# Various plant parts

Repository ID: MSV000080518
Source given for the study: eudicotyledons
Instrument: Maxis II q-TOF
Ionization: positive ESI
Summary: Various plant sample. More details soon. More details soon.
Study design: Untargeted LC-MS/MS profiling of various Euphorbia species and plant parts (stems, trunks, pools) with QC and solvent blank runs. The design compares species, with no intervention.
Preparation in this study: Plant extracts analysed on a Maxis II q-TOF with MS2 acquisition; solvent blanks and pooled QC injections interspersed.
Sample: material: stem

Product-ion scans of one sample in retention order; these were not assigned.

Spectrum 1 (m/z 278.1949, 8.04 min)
70.061(3.6)
75.874(2.3)
78.991(2.2)
80.944(7.3)
84.080(8.7)
91.053(23.6)
92.053(2.2)
105.069(23.4)
106.070(2.3)
111.116(2.3)
115.073(3.8)
117.069(21.9)
118.069(2.0)
129.076(2.5)
145.890(2.4)
149.023(91.8)
149.051(5.4)
152.033(2.6)
155.086(7.2)
164.932(4.1)
169.203(2.3)
177.871(2.5)
178.086(2.2)
191.087(30.2)
191.121(5.4)
192.095(2.4)
193.100(3.2)
205.103(5.9)
218.111(4.4)
233.132(100.0)
233.167(5.7)
233.178(4.3)
234.135(18.1)
243.050(2.5)
251.096(2.1)
257.100(2.0)

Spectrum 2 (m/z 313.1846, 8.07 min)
109.100(17.2)
121.062(14.5)
123.044(32.8)
123.079(15.1)
143.088(13.9)
145.101(22.3)
149.061(17.7)
155.085(12.7)
157.102(17.5)
163.111(13.7)
169.101(17.3)
171.079(29.5)
171.122(11.5)
173.133(18.7)
179.091(13.5)
185.130(11.8)
191.105(22.3)
193.107(11.9)
199.112(13.0)
207.116(39.2)
209.132(17.0)
211.109(19.3)
213.129(24.9)
217.123(19.5)
225.129(42.4)
226.133(12.6)
239.110(14.8)
250.167(12.1)
253.126(50.9)
255.134(17.7)
267.174(64.3)
277.154(19.2)
285.183(21.0)
286.183(15.7)
295.169(100.0)
296.175(42.5)

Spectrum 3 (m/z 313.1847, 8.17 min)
107.084(12.1)
109.100(10.0)
121.065(23.9)
123.045(20.9)
123.081(26.3)
143.085(10.7)
147.116(12.0)
159.080(18.5)
161.133(9.3)
163.113(17.9)
171.080(29.1)
171.115(15.4)
183.122(9.3)
189.126(11.2)
191.107(21.5)
193.102(10.2)
195.119(13.2)
197.136(19.1)
199.111(17.6)
207.119(35.0)
209.135(12.7)
211.114(20.9)
212.119(13.8)
217.085(13.8)
217.122(16.9)
223.114(13.7)
225.127(40.5)
239.178(10.2)
249.164(12.3)
253.122(18.5)
267.174(47.5)
271.136(9.7)
277.157(22.8)
285.184(21.0)
295.170(100.0)
296.172(19.8)

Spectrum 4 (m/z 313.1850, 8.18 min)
105.068(20.1)
121.066(21.4)
123.044(19.1)
123.080(46.1)
133.106(14.3)
143.084(16.9)
145.100(14.4)
155.084(16.4)
159.081(13.9)
161.097(23.2)
163.112(27.1)
171.080(33.4)
173.096(18.3)
173.131(15.1)
183.117(17.9)
191.110(25.1)
195.118(18.9)
197.132(23.6)
199.112(31.3)
207.117(29.5)
209.134(19.7)
211.113(18.0)
212.119(17.0)
217.124(23.3)
223.111(16.1)
225.128(54.0)
237.128(16.7)
239.107(14.7)
239.180(17.1)
249.163(20.9)
253.121(29.1)
267.174(50.9)
277.157(29.6)
285.185(25.9)
295.168(100.0)
296.172(29.2)

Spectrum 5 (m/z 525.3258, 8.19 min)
153.129(7.2)
211.116(2.1)
225.125(2.6)
239.183(2.8)
267.176(8.6)
268.178(2.4)
277.157(3.3)
295.169(100.0)
296.173(20.9)
297.172(2.7)
355.188(10.3)

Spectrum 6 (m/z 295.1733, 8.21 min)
88.976(13.1)
99.084(12.4)
117.071(12.2)
129.069(11.3)
133.096(21.2)
142.961(12.2)
144.090(11.5)
149.058(19.4)
151.935(12.6)
157.122(17.0)
158.966(17.4)
159.116(11.1)
161.098(40.9)
163.113(13.3)
171.121(25.5)
181.097(13.6)
185.134(30.0)
189.089(12.6)
193.103(18.0)
197.126(28.7)
201.090(21.5)
211.113(28.2)
211.162(12.7)
212.119(18.3)
216.921(11.1)
221.125(15.6)
223.105(11.1)
224.113(11.5)
233.966(11.5)
234.141(15.3)
237.122(26.0)
239.101(18.0)
239.145(12.4)
249.162(35.7)
267.175(100.0)
277.170(19.0)

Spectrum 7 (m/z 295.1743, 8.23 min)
90.978(12.9)
110.104(10.2)
119.090(11.7)
137.060(14.0)
142.085(9.2)
156.094(10.7)
158.107(9.2)
159.083(14.2)
160.927(9.8)
167.083(12.4)
171.081(9.1)
171.115(9.4)
173.094(17.6)
179.089(18.2)
185.098(23.4)
185.128(18.0)
197.099(10.6)
197.134(39.1)
199.105(12.1)
207.113(31.4)
211.114(49.8)
221.128(13.8)
223.116(14.7)
224.125(20.1)
225.092(29.4)
225.126(24.8)
234.149(8.9)
235.111(11.7)
239.106(9.1)
240.106(14.9)
249.178(10.2)
253.121(22.8)
254.127(22.1)
267.174(100.0)
277.161(50.1)
278.161(15.5)

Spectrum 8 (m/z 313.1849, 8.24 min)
105.069(16.9)
121.065(20.2)
123.045(39.0)
123.081(48.6)
135.081(15.4)
155.085(13.7)
157.101(20.6)
161.097(17.2)
163.112(39.7)
169.102(25.3)
171.082(23.5)
171.116(22.0)
173.098(15.9)
173.134(16.9)
181.102(17.1)
183.113(13.4)
187.111(17.4)
189.129(15.9)
191.108(40.0)
195.116(18.3)
197.133(39.5)
199.112(23.9)
207.117(48.4)
211.111(42.9)
213.128(18.9)
217.124(42.5)
225.127(55.7)
239.181(24.0)
249.163(34.1)
253.122(31.4)
267.174(65.7)
268.178(18.6)
277.158(48.4)
285.186(30.1)
295.169(100.0)
296.174(21.3)

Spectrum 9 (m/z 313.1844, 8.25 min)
105.070(11.5)
107.085(15.0)
121.067(16.7)
121.100(11.6)
123.044(22.4)
123.081(36.6)
133.102(11.8)
135.081(13.8)
143.085(13.1)
145.102(18.3)
155.087(12.4)
163.112(30.5)
169.100(13.3)
171.082(24.1)
173.097(17.4)
183.117(18.8)
189.092(15.9)
191.107(26.1)
197.098(14.5)
197.132(21.9)
199.112(16.4)
207.116(37.5)
209.133(14.0)
211.113(19.9)
212.117(15.8)
217.123(20.7)
225.129(42.6)
235.111(15.0)
239.181(14.3)
249.165(16.6)
253.123(28.3)
267.173(48.9)
277.159(21.4)
285.186(26.4)
295.170(100.0)
296.175(16.5)

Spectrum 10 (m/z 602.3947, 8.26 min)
104.105(15.9)
107.049(16.8)
140.109(15.9)
146.106(15.4)
161.094(35.5)
162.051(14.3)
164.069(16.5)
171.122(15.7)
198.142(16.2)
202.099(14.6)
233.122(20.6)
255.141(14.0)
255.169(15.7)
278.156(14.8)
293.158(24.5)
295.170(100.0)
296.173(15.9)
308.871(19.2)
313.179(21.2)
319.928(15.9)
329.095(14.0)
335.169(26.1)
341.158(14.0)
355.179(20.6)
356.190(17.6)
375.100(14.3)
378.165(26.6)
395.177(20.1)
437.193(26.6)
449.271(16.2)
460.779(14.3)
491.124(14.0)
501.254(32.7)
540.242(14.6)
541.267(28.8)
602.386(63.7)

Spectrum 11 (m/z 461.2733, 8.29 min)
107.049(33.9)
107.086(2.5)
108.052(3.5)
149.097(100.0)
150.100(10.3)
267.178(2.6)
277.160(2.2)
295.166(4.2)
443.256(2.0)
459.303(7.2)
461.267(11.5)

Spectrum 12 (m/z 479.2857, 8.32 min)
79.056(3.3)
107.049(10.4)
123.119(4.6)
149.096(36.2)
150.100(3.4)
161.095(3.7)
185.097(3.9)
199.116(3.1)
223.108(3.2)
225.128(4.3)
227.141(3.8)
228.148(2.9)
239.112(4.7)
239.182(7.3)
243.138(4.1)
245.113(3.4)
249.159(3.7)
253.123(8.0)
255.138(15.3)
256.142(3.4)
267.174(21.4)
268.178(5.5)
271.137(6.0)
277.157(9.9)
278.162(4.8)
283.166(7.0)
285.183(8.2)
295.169(82.2)
295.209(4.7)
296.173(29.2)
297.181(7.7)
313.181(100.0)
314.184(18.5)
315.190(4.2)
355.194(3.9)
461.264(7.2)

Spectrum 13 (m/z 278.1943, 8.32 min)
80.941(2.3)
84.081(10.9)
91.054(10.0)
105.069(29.4)
117.070(32.0)
118.069(2.7)
121.065(3.2)
129.074(4.2)
131.087(2.5)
141.068(2.3)
149.023(72.0)
153.024(2.6)
155.084(7.2)
156.086(2.6)
178.074(4.4)
179.087(2.9)
181.106(2.6)
185.133(2.3)
191.088(19.7)
200.002(2.9)
203.109(2.3)
205.208(2.4)
209.133(2.3)
217.876(2.6)
218.101(5.5)
223.124(2.7)
232.845(2.6)
233.133(100.0)
233.179(2.3)
234.136(15.7)
236.115(2.5)
243.130(2.8)
247.117(2.5)
248.253(2.6)
255.916(2.7)
273.984(3.6)

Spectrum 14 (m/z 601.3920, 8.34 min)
109.105(13.4)
119.080(11.5)
121.065(37.1)
124.120(11.3)
143.085(10.2)
147.083(17.1)
153.126(14.0)
173.133(11.2)
199.114(10.4)
211.172(15.1)
222.142(10.4)
239.182(26.0)
250.928(11.6)
265.159(17.0)
267.141(13.4)
267.180(16.0)
268.176(30.5)
269.175(12.1)
295.166(76.4)
296.178(23.7)
297.177(11.3)
297.227(12.1)
311.190(12.7)
313.179(29.6)
335.152(14.9)
355.185(10.1)
357.136(10.4)
368.189(10.9)
375.684(10.2)
377.170(49.2)
378.166(11.3)
395.183(29.7)
395.212(10.5)
437.188(100.0)
541.244(42.5)
601.388(43.1)

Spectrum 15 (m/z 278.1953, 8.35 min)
75.023(2.7)
91.053(21.2)
99.892(2.7)
104.877(2.8)
105.070(37.5)
106.072(3.3)
108.038(2.9)
117.069(32.6)
129.072(4.5)
141.061(3.0)
143.949(2.8)
149.024(100.0)
149.064(2.9)
150.051(3.5)
155.079(4.7)
160.959(2.9)
177.815(2.8)
178.080(2.6)
179.085(9.2)
191.087(20.9)
192.089(2.6)
192.999(3.3)
193.102(2.5)
196.099(2.9)
205.099(4.6)
205.858(3.1)
207.120(4.5)
218.930(5.0)
221.120(4.1)
223.113(5.3)
224.121(3.7)
233.133(97.6)
234.135(20.2)
235.995(2.9)
245.239(4.1)
275.239(3.1)

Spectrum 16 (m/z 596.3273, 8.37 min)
91.053(6.5)
119.086(12.8)
147.081(42.9)
148.084(4.0)
159.082(4.3)
171.117(5.7)
175.075(6.2)
181.099(4.3)
197.133(4.0)
199.110(4.3)
207.119(6.8)
209.133(3.6)
211.110(7.2)
217.086(3.6)
225.129(8.7)
227.107(6.4)
237.130(7.6)
239.105(6.9)
239.180(8.0)
249.164(18.9)
250.167(4.6)
253.121(7.5)
267.175(42.3)
268.177(10.2)
277.159(34.6)
278.163(7.3)
295.169(100.0)
296.172(22.6)
309.182(4.9)
313.179(35.5)
314.181(7.6)
327.194(4.4)
337.181(19.8)
338.180(4.1)
355.189(26.4)
356.194(5.7)

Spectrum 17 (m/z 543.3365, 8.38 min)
153.128(21.4)
154.129(2.1)
225.133(3.4)
239.180(2.4)
249.159(4.0)
253.157(3.3)
267.171(9.4)
268.175(3.3)
277.157(6.9)
295.169(100.0)
296.171(18.4)
313.177(6.5)
314.187(2.8)
355.188(5.0)

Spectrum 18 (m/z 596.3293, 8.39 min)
91.054(5.4)
119.085(8.6)
147.080(50.2)
148.086(4.1)
161.058(4.3)
171.117(3.5)
175.075(4.5)
197.133(5.6)
199.113(3.5)
207.117(6.2)
211.077(4.5)
211.112(10.1)
221.132(4.0)
225.127(10.8)
227.106(8.3)
235.113(5.7)
237.128(6.6)
239.107(5.8)
239.141(4.0)
239.180(8.6)
249.162(15.9)
253.123(11.1)
267.174(50.0)
268.177(11.7)
277.159(33.2)
278.161(7.2)
295.169(100.0)
296.171(18.6)
309.184(3.6)
313.179(39.7)
314.184(8.9)
327.194(5.9)
337.178(24.4)
338.183(4.0)
355.189(21.3)
356.190(5.6)

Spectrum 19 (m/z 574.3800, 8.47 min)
167.144(2.6)
267.173(7.6)
277.158(3.9)
295.169(100.0)
296.172(21.9)
313.178(6.1)
355.187(10.7)
356.198(2.9)

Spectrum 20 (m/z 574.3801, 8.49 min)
139.151(2.5)
239.180(2.0)
267.175(9.5)
277.158(4.3)
295.170(100.0)
296.173(22.7)
313.179(7.0)
355.189(10.0)
356.193(2.2)

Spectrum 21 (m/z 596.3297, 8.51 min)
91.053(4.9)
119.085(12.2)
147.081(48.3)
148.084(4.5)
159.080(4.6)
171.117(4.3)
175.076(5.9)
183.117(4.4)
197.133(5.3)
207.118(6.1)
209.132(4.5)
211.112(8.8)
221.133(4.4)
225.128(9.8)
227.106(9.2)
237.128(8.1)
239.107(5.9)
239.180(8.9)
249.165(19.4)
250.167(4.6)
253.122(12.0)
253.158(4.7)
267.175(52.4)
268.178(10.4)
277.159(35.8)
278.162(6.4)
295.169(100.0)
296.172(21.0)
309.184(4.5)
313.179(35.4)
314.183(7.3)
327.195(5.7)
337.180(19.8)
338.184(5.1)
355.190(23.8)
356.193(6.1)

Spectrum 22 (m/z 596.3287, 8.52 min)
91.054(6.0)
119.086(13.4)
147.081(51.3)
148.085(5.5)
159.080(4.6)
171.117(4.5)
173.098(4.1)
175.076(5.9)
197.134(5.2)
199.113(4.6)
207.118(6.4)
209.134(4.4)
211.076(4.9)
211.112(8.1)
225.128(10.7)
227.108(10.5)
235.113(4.7)
237.129(7.9)
239.107(8.0)
239.179(8.6)
249.165(17.3)
253.123(12.3)
267.175(56.7)
268.178(12.5)
277.160(38.2)
278.162(8.7)
295.170(100.0)
296.172(20.2)
309.187(4.6)
313.180(36.0)
314.184(8.8)
327.196(6.7)
337.179(24.0)
338.183(4.5)
355.190(25.9)
356.193(5.8)

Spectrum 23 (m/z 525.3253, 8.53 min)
153.128(4.5)
188.123(2.2)
225.128(2.3)
239.178(2.1)
267.174(7.8)
277.160(4.3)
295.169(100.0)
296.174(25.8)
313.176(2.8)
353.171(7.7)
355.191(10.6)
356.194(2.3)
525.318(26.7)

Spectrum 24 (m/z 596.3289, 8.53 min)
91.054(8.5)
119.086(13.9)
147.081(55.7)
148.085(6.4)
159.081(4.6)
171.117(4.8)
175.076(7.2)
183.118(5.1)
197.134(5.2)
199.113(4.7)
207.117(6.0)
209.134(4.6)
211.077(5.1)
211.113(11.6)
225.127(11.2)
227.108(9.4)
235.112(4.8)
237.129(7.3)
239.107(7.8)
239.180(9.2)
249.164(20.4)
253.123(10.1)
267.175(55.4)
268.178(13.1)
277.159(37.1)
278.164(7.4)
295.170(100.0)
296.173(21.7)
309.184(4.3)
313.181(36.0)
314.183(7.8)
327.194(6.5)
337.180(22.3)
338.182(5.1)
355.191(23.9)
356.194(5.7)

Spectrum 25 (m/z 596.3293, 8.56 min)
91.054(7.8)
119.085(13.9)
147.081(57.5)
148.084(4.8)
171.117(4.2)
175.076(6.0)
183.119(4.3)
197.133(4.7)
207.117(5.1)
209.133(4.1)
211.075(4.1)
211.111(9.5)
225.127(9.7)
227.110(7.7)
235.114(4.6)
237.128(8.1)
239.107(6.7)
239.142(4.7)
239.179(8.1)
249.164(18.3)
250.167(4.4)
253.123(11.1)
267.175(54.5)
268.178(9.7)
277.159(35.4)
278.161(7.9)
295.169(100.0)
296.173(21.8)
309.184(4.3)
313.180(35.3)
314.184(8.7)
327.195(5.9)
337.180(21.4)
338.182(4.4)
355.190(22.6)
356.194(5.1)

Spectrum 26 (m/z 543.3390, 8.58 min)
153.128(22.5)
211.111(2.1)
239.182(2.8)
253.124(4.2)
253.159(2.5)
267.176(12.0)
277.159(8.2)
295.169(100.0)
296.172(23.0)
297.174(2.3)
313.179(5.8)
355.189(5.2)

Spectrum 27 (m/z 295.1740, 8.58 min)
95.066(19.1)
102.061(19.3)
117.076(29.0)
143.082(25.8)
144.085(18.8)
155.082(27.7)
159.078(23.0)
170.108(36.6)
172.121(19.8)
173.103(19.6)
181.097(42.8)
185.135(62.6)
188.123(50.1)
197.129(41.2)
198.137(52.0)
199.131(20.1)
202.127(18.5)
207.115(29.8)
209.099(21.1)
211.110(43.9)
221.133(24.3)
223.111(28.7)
224.116(28.5)
224.157(23.5)
225.087(33.2)
235.113(42.8)
239.103(21.1)
239.219(19.3)
247.112(55.9)
249.163(64.7)
250.178(21.7)
251.140(23.5)
253.121(46.7)
253.158(29.8)
267.173(100.0)
277.157(72.8)

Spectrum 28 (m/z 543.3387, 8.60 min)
153.128(21.9)
154.132(2.2)
239.179(2.4)
267.176(11.7)
268.177(3.2)
277.157(5.7)
278.163(2.3)
295.170(100.0)
296.172(21.1)
297.172(3.3)
313.178(7.4)
355.189(3.7)

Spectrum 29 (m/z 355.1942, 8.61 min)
107.047(4.3)
123.120(5.5)
133.977(3.3)
137.095(3.6)
157.096(3.3)
171.109(3.4)
173.096(3.3)
186.141(3.5)
195.081(5.3)
207.121(9.7)
210.107(5.5)
211.114(4.3)
224.153(4.8)
225.127(7.5)
227.106(5.8)
237.121(3.2)
249.159(3.2)
250.183(3.2)
253.168(9.9)
258.904(6.0)
262.148(3.5)
267.174(29.9)
267.221(3.6)
268.180(8.0)
276.167(3.6)
277.161(14.3)
278.151(5.9)
280.145(3.8)
286.223(3.5)
286.314(3.7)
290.721(3.9)
295.169(100.0)
296.175(12.2)
297.168(3.4)
338.317(3.7)
353.274(10.0)

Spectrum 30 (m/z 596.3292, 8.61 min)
91.054(8.8)
119.085(16.2)
147.081(63.6)
148.084(4.7)
159.080(4.4)
171.116(5.7)
175.075(7.0)
183.116(4.5)
197.134(6.8)
207.118(6.8)
209.132(4.4)
211.112(9.7)
217.088(4.4)
225.127(11.7)
227.109(9.4)
235.113(5.3)
237.127(8.5)
239.107(8.9)
239.179(10.2)
249.164(20.4)
250.167(4.9)
253.122(13.1)
267.175(55.4)
268.178(12.5)
277.158(38.3)
278.163(7.8)
295.169(100.0)
296.172(22.4)
309.184(4.8)
313.180(39.7)
314.184(8.8)
327.194(5.6)
337.179(24.0)
338.181(4.7)
355.190(23.7)
356.194(5.5)

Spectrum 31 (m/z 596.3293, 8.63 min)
91.054(7.5)
119.086(16.2)
147.081(62.7)
148.084(7.6)
171.117(4.8)
175.076(5.9)
183.117(5.8)
197.133(5.3)
199.111(4.1)
207.117(7.4)
211.075(4.3)
211.112(8.8)
217.086(4.3)
225.128(10.1)
227.106(8.5)
235.113(5.3)
237.128(7.9)
239.107(9.0)
239.142(4.3)
239.179(8.4)
249.164(17.1)
253.122(13.6)
267.175(55.2)
268.178(11.4)
277.159(37.5)
278.161(6.7)
295.169(100.0)
296.172(20.5)
309.185(4.6)
313.180(39.1)
314.183(7.1)
327.195(5.6)
337.180(21.6)
338.183(4.5)
355.190(25.3)
356.192(5.5)

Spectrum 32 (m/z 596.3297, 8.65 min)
91.054(9.2)
119.085(15.5)
147.081(64.5)
148.084(6.3)
159.081(5.1)
171.116(5.2)
175.075(7.3)
183.118(4.8)
197.133(5.2)
199.112(4.7)
207.117(5.4)
209.133(5.5)
211.075(5.7)
211.112(8.9)
225.128(11.5)
227.107(10.2)
235.113(5.2)
237.128(8.7)
239.106(7.1)
239.179(9.4)
249.164(20.8)
253.122(10.9)
267.174(57.0)
268.178(12.5)
277.159(39.2)
278.162(8.3)
295.169(100.0)
296.172(23.3)
309.184(4.3)
313.179(40.1)
314.183(8.6)
327.194(5.9)
337.179(23.4)
338.182(5.3)
355.190(25.3)
356.193(6.4)

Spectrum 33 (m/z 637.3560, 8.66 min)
100.124(13.3)
109.045(13.9)
127.112(22.0)
147.075(20.8)
147.091(22.5)
201.122(16.3)
207.131(13.5)
215.150(15.3)
239.179(13.9)
249.164(36.5)
257.226(17.8)
267.173(29.4)
277.159(30.8)
279.233(14.3)
281.149(15.3)
285.182(34.1)
295.165(100.0)
296.158(18.0)
313.178(32.3)
313.213(28.8)
327.215(15.9)
331.177(18.8)
332.189(12.9)
336.219(18.8)
356.175(19.6)
356.202(19.4)
373.196(21.2)
396.192(13.9)
409.454(14.9)
412.390(20.6)
435.161(13.3)
475.228(64.1)
476.248(15.9)
559.331(56.1)
579.316(43.9)
580.329(14.7)

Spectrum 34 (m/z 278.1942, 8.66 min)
80.950(2.4)
84.079(2.6)
91.053(31.9)
105.070(27.3)
115.077(2.4)
117.072(22.3)
117.087(4.8)
118.075(5.1)
129.069(3.9)
130.074(2.1)
139.975(2.6)
149.024(46.1)
155.086(14.3)
168.963(2.1)
178.080(4.0)
179.085(5.1)
180.046(2.6)
190.826(2.3)
191.091(12.8)
192.093(6.2)
204.252(2.1)
205.077(3.9)
205.083(6.2)
205.096(7.9)
205.101(6.0)
207.114(2.4)
217.937(3.1)
218.114(4.0)
224.855(2.4)
231.068(2.6)
233.131(100.0)
234.136(16.8)
259.304(2.8)
261.954(3.0)
271.902(2.6)
276.256(2.1)

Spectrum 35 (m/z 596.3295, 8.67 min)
91.054(7.6)
119.086(16.4)
147.081(66.1)
148.084(6.6)
159.080(4.5)
171.117(5.7)
173.096(4.4)
175.077(6.4)
183.117(4.7)
197.133(5.7)
199.113(4.3)
207.117(8.2)
209.133(4.7)
211.076(4.9)
211.112(10.7)
225.127(13.0)
227.107(9.3)
235.111(6.0)
237.127(9.5)
239.106(7.2)
239.179(9.4)
249.163(21.7)
250.169(4.3)
253.123(13.0)
267.175(58.4)
268.177(11.4)
277.158(39.4)
278.162(8.5)
295.169(100.0)
296.173(23.2)
313.180(40.9)
314.182(8.0)
327.194(6.4)
337.180(23.1)
338.181(5.6)
355.189(27.2)

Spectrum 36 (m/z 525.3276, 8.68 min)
153.128(5.0)
267.174(9.7)
277.157(4.4)
295.170(100.0)
296.172(22.0)
297.175(2.9)
313.181(4.5)
353.171(4.4)
355.189(10.3)
356.192(2.1)

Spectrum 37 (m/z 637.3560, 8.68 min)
109.109(16.3)
121.067(16.8)
121.099(25.3)
127.114(21.3)
133.105(33.9)
147.006(16.1)
147.078(23.4)
183.121(22.1)
189.098(21.1)
201.122(16.8)
207.103(25.8)
208.111(16.8)
239.145(16.8)
257.135(22.4)
259.141(21.3)
267.173(98.4)
277.162(57.1)
281.107(17.6)
285.187(55.3)
295.178(100.0)
313.176(70.3)
331.183(15.8)
353.165(32.1)
354.167(25.8)
355.200(35.5)
369.155(17.9)
389.196(23.7)
395.182(27.9)
399.821(16.3)
401.138(16.3)
475.236(90.0)
486.806(16.3)
525.324(17.4)
551.312(18.2)
559.319(44.5)
579.339(23.7)

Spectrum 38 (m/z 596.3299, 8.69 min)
91.054(7.1)
119.085(14.4)
147.081(60.9)
148.084(6.6)
159.080(4.3)
171.117(4.1)
175.076(6.2)
183.117(4.3)
197.133(5.6)
199.113(4.4)
207.117(6.2)
209.132(4.3)
211.077(4.3)
211.111(9.1)
225.128(10.8)
227.108(9.9)
235.112(4.9)
237.128(8.8)
239.107(7.4)
239.178(8.5)
249.164(20.5)
253.121(10.8)
267.174(53.2)
268.177(10.9)
277.158(36.5)
278.162(8.0)
295.169(100.0)
296.172(22.1)
309.182(5.4)
313.179(36.8)
314.183(7.5)
327.194(6.3)
337.179(22.4)
338.181(4.8)
355.190(24.4)
356.193(4.7)

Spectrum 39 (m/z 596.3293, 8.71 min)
91.054(7.1)
119.085(15.2)
147.081(67.6)
148.085(5.3)
159.082(4.1)
171.118(4.7)
173.097(3.7)
175.075(5.9)
183.117(4.8)
197.133(3.7)
199.115(4.0)
207.118(5.3)
211.111(7.5)
221.133(4.3)
225.127(11.6)
227.107(7.7)
235.111(4.0)
237.127(6.6)
239.105(5.7)
239.145(3.7)
239.180(8.8)
249.164(16.2)
253.121(10.3)
267.174(49.2)
268.179(8.9)
277.159(34.9)
278.162(8.5)
295.170(100.0)
296.173(18.3)
313.179(40.4)
314.182(7.1)
327.198(6.1)
337.178(20.0)
338.183(4.2)
355.188(20.6)
356.192(6.4)

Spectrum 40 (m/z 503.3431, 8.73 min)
159.082(5.8)
175.076(4.1)
181.103(3.3)
183.115(3.5)
193.086(6.3)
195.118(3.7)
197.087(12.7)
199.107(5.1)
207.117(5.1)
209.098(7.4)
211.113(6.4)
221.135(6.2)
223.148(5.0)
225.129(6.8)
227.109(4.2)
235.150(3.5)
239.109(4.5)
239.144(6.4)
239.180(3.7)
249.164(6.5)
251.143(18.6)
252.146(3.5)
253.128(9.4)
253.148(10.6)
255.162(5.5)
267.173(18.5)
268.176(3.5)
269.154(6.1)
277.159(8.2)
285.187(7.6)
295.168(41.1)
296.170(7.2)
313.180(100.0)
314.182(19.0)
315.184(3.5)
331.188(5.2)
